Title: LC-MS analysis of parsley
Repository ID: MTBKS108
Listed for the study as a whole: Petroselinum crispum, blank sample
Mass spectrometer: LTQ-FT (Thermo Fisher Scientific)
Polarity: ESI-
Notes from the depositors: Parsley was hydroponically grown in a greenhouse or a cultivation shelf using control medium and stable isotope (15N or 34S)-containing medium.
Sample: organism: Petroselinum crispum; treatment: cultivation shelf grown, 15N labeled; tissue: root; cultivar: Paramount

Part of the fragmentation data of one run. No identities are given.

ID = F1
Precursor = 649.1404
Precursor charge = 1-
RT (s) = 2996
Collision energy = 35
#mz|RelativeIntensity
273.323|4
305.008|4
374.071|9
404.434|7
428.930|7
430.285|6
458.192|6
473.509|58
487.090|6
501.381|6
518.384|5
578.052|8
587.761|25
589.253|22
590.318|50
604.139|9
605.898|12
607.202|56
608.345|100
619.566|8
631.287|16
632.158|27
$$$$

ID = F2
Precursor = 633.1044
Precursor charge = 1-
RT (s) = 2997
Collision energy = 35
#mz|RelativeIntensity
427.174|100
453.097|8
470.379|5
471.164|63
513.110|6
$$$$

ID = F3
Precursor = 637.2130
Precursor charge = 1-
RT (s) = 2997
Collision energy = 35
#mz|RelativeIntensity
439.299|48
457.270|83
593.287|100
$$$$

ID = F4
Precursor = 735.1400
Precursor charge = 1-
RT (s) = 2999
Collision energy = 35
#mz|RelativeIntensity
647.198|100
690.916|9
$$$$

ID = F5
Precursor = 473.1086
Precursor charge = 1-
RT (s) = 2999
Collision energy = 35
#mz|RelativeIntensity
268.088|36
269.094|100
270.178|5
311.211|7
$$$$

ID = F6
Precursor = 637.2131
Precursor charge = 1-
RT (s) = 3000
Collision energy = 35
#mz|RelativeIntensity
439.294|50
457.284|74
593.297|100
$$$$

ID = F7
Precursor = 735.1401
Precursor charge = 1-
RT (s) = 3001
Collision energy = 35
#mz|RelativeIntensity
647.232|100
690.914|10
$$$$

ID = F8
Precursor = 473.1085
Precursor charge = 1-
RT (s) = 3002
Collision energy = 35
#mz|RelativeIntensity
268.057|39
269.061|100
270.068|7
311.084|7
$$$$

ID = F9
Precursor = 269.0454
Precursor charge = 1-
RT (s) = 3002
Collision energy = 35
#mz|RelativeIntensity
116.994|9
148.867|28
151.053|11
158.907|7
169.032|9
181.072|15
182.955|14
197.052|18
201.096|15
223.059|6
224.075|16
225.055|74
225.996|7
227.094|19
241.187|6
250.830|3
269.043|100
$$$$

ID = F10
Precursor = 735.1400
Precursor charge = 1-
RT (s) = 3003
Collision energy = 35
#mz|RelativeIntensity
647.216|100
691.073|9
$$$$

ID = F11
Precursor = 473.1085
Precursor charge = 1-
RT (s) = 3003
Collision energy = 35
#mz|RelativeIntensity
268.112|41
269.072|100
270.108|5
311.201|6
$$$$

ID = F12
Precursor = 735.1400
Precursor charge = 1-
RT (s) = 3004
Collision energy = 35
#mz|RelativeIntensity
269.130|14
270.015|7
283.301|4
488.175|10
501.002|5
520.508|10
534.051|9
545.377|16
546.232|5
558.176|9
559.517|35
560.379|15
563.378|17
564.374|9
565.394|5
583.826|5
607.332|6
615.472|32
616.400|8
647.468|23
648.347|100
654.100|4
678.477|4
687.300|4
690.099|19
692.225|32
700.238|11
703.331|7
705.397|7
706.598|18
717.644|53
718.489|7
$$$$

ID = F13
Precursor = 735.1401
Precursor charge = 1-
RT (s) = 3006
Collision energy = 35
#mz|RelativeIntensity
270.017|5
473.436|5
474.162|6
488.040|6
545.388|7
546.377|10
559.382|17
560.454|10
563.282|14
564.221|10
615.354|12
616.657|18
648.219|100
650.010|14
692.175|28
706.417|29
717.522|21
718.348|12
$$$$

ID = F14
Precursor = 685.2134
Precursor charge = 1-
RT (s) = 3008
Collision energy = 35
#mz|RelativeIntensity
311.101|84
343.237|5
355.201|46
373.266|47
655.340|14
667.301|100
$$$$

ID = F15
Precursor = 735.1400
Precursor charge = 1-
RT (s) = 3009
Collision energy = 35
#mz|RelativeIntensity
269.243|32
270.137|16
488.417|5
545.390|18
546.306|32
559.417|39
560.437|12
563.364|25
564.157|5
606.483|8
615.371|40
616.418|12
647.705|41
648.446|100
650.193|10
687.580|6
690.404|7
691.427|19
705.297|33
706.699|6
717.454|37
718.613|67
$$$$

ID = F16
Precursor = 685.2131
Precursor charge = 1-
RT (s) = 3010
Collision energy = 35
#mz|RelativeIntensity
311.161|100
355.196|52
373.266|42
655.315|22
667.350|99
$$$$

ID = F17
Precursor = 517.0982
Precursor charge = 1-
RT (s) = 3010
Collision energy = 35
#mz|RelativeIntensity
194.200|19
259.232|44
269.246|67
270.251|88
356.317|12
361.426|61
366.299|19
381.243|23
419.444|41
432.382|30
437.270|20
474.430|100
481.305|21
482.066|16
486.538|46
489.211|16
499.217|99
500.469|22
504.282|51
$$$$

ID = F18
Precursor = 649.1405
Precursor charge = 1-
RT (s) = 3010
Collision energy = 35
#mz|RelativeIntensity
269.852|4
473.517|7
487.541|6
547.465|5
587.664|17
588.307|41
589.315|93
605.396|11
606.284|59
607.333|100
631.436|8
$$$$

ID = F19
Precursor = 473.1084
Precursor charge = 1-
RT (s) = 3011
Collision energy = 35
#mz|RelativeIntensity
268.139|35
269.089|100
270.118|14
311.077|6
$$$$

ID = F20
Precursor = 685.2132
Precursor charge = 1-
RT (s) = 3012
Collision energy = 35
#mz|RelativeIntensity
311.133|100
343.182|5
355.188|50
373.252|48
655.354|20
667.229|96
$$$$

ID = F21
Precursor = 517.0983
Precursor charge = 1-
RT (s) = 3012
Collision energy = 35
#mz|RelativeIntensity
151.015|13
177.065|11
278.909|19
356.051|34
381.295|38
400.440|19
411.371|17
429.384|28
432.051|22
457.222|66
461.301|10
471.388|43
474.107|34
491.385|69
507.857|100
$$$$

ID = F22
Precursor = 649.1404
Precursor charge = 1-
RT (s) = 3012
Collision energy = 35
#mz|RelativeIntensity
575.609|4
587.319|7
588.250|55
589.358|88
605.396|11
606.307|46
607.277|100
$$$$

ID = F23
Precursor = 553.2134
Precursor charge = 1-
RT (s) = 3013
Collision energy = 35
#mz|RelativeIntensity
227.229|6
272.829|11
327.232|35
377.301|9
391.299|9
398.946|19
404.212|5
417.301|6
447.258|10
463.239|6
473.261|5
490.835|10
493.293|9
505.084|31
509.272|100
511.120|13
523.345|15
533.454|13
535.475|29
$$$$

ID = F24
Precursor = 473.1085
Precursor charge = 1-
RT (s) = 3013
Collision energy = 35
#mz|RelativeIntensity
268.089|33
269.117|100
270.104|13
311.098|7
$$$$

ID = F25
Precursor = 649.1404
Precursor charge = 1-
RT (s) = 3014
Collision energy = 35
#mz|RelativeIntensity
473.376|9
517.183|6
587.595|14
588.374|58
589.275|87
605.224|20
606.281|45
607.346|100
630.591|5
631.450|4
$$$$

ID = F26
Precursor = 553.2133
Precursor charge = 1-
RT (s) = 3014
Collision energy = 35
#mz|RelativeIntensity
201.150|6
235.289|5
273.069|6
343.125|12
355.361|4
375.159|6
399.158|8
417.213|10
473.331|9
495.476|9
505.374|22
509.389|100
535.087|12
$$$$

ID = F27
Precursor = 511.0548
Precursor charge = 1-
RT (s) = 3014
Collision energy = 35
#mz|RelativeIntensity
241.071|100
269.158|8
$$$$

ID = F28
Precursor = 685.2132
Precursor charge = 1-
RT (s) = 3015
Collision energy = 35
#mz|RelativeIntensity
311.223|68
312.161|34
344.259|4
355.228|24
356.299|25
373.292|28
374.248|17
522.439|5
523.501|14
655.421|8
656.385|15
667.400|38
668.263|100
$$$$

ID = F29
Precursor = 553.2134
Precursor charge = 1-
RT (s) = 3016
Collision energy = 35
#mz|RelativeIntensity
200.972|6
233.261|6
283.218|5
343.246|7
417.437|5
423.490|6
459.325|4
461.465|6
505.354|9
509.370|100
521.073|5
535.206|10
$$$$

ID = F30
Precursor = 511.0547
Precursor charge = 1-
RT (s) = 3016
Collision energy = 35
#mz|RelativeIntensity
240.981|100
269.083|11
467.227|6
$$$$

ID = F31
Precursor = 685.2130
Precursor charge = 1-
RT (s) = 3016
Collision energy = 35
#mz|RelativeIntensity
311.120|83
312.227|43
355.201|25
356.184|26
373.249|21
374.291|24
505.549|4
522.683|4
523.471|14
524.713|6
656.405|12
667.536|13
668.356|100
$$$$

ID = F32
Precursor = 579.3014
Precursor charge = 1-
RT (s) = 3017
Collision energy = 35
#mz|RelativeIntensity
373.202|32
383.010|5
403.290|6
493.279|10
505.366|8
533.473|100
535.182|38
536.763|4
561.240|12
$$$$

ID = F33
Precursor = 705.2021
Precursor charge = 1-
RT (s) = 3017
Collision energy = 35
#mz|RelativeIntensity
269.139|37
435.286|6
545.223|100
563.247|44
$$$$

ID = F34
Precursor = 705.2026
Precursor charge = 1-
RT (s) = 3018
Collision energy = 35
#mz|RelativeIntensity
269.130|30
435.235|6
545.252|100
563.326|38
$$$$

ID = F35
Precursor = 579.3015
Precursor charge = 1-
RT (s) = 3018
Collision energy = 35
#mz|RelativeIntensity
195.881|7
207.049|5
315.185|4
317.184|16
357.297|5
373.167|36
383.134|20
403.345|12
455.507|4
459.332|4
483.418|7
505.359|7
517.704|6
533.381|100
535.262|53
561.280|28
$$$$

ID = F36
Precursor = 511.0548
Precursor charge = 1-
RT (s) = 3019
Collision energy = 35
#mz|RelativeIntensity
240.976|100
269.114|8
343.186|4
467.303|4
$$$$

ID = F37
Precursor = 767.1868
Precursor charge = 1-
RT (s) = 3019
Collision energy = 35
#mz|RelativeIntensity
545.255|16
645.216|100
$$$$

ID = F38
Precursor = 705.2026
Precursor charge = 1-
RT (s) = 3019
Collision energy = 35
#mz|RelativeIntensity
269.054|38
270.133|7
435.237|9
545.245|100
546.234|35
563.268|42
564.251|14
$$$$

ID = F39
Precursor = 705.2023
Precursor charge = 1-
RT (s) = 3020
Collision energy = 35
#mz|RelativeIntensity
269.085|32
435.310|7
545.211|100
563.251|40
$$$$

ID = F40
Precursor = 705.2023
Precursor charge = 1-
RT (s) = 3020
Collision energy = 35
#mz|RelativeIntensity
269.098|40
270.111|6
435.222|9
545.232|100
546.241|32
563.250|42
564.253|14
$$$$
